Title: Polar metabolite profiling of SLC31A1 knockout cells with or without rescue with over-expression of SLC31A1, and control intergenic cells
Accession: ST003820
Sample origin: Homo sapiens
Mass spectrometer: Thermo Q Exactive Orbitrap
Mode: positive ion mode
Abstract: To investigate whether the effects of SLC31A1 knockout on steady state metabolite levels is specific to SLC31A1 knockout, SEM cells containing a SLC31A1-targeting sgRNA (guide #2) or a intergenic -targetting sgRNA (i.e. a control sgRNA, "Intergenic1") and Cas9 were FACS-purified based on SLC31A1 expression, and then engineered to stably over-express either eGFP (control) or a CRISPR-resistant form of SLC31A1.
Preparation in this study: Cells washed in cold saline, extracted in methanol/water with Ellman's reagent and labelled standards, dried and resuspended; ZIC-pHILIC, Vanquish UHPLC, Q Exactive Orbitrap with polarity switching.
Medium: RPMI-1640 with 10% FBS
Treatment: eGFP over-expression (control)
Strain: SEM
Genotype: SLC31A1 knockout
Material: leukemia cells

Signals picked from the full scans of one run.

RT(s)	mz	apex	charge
749	191.139	2.3e5	-
751	183.124	2.2e5	-
752	217.191	1.9e5	-
756	115.087	1.5e6	1
756	633.162	9.3e5	1
756	112.051	8.8e5	-
756	350.057	4.6e5	-
756	234.077	4.6e5	-
756	288.083	4.1e5	-
756	159.040	3.4e5	-
756	289.067	3.2e5	-
756	437.188	2.8e5	-
756	245.077	1.9e5	-
756	988.471	1.9e5	-
759	189.135	4.0e5	-
760	129.139	1.1e6	-
760	245.234	1.8e5	-
762	988.530	1.8e5	-
764	424.102	6.3e5	-
764	112.112	4.4e5	-
764	154.044	2.1e5	-
765	243.965	6.4e5	-
765	184.181	2.5e5	-
765	243.061	1.7e5	-
767	243.158	5.2e5	2
768	988.707	2.5e5	-
768	464.942	1.8e5	-
770	284.992	2.2e5	-
770	341.003	1.8e5	-
772	218.186	6.2e5	1
772	255.098	6.0e5	-
772	261.121	2.7e5	-
772	988.884	1.8e5	-
773	175.144	5.3e5	-
773	130.086	2.7e5	-
773	158.118	2.6e5	-
777	988.589	1.7e5	-
778	988.766	1.8e5	-
781	988.649	2.3e5	-
781	989.002	2.0e5	-
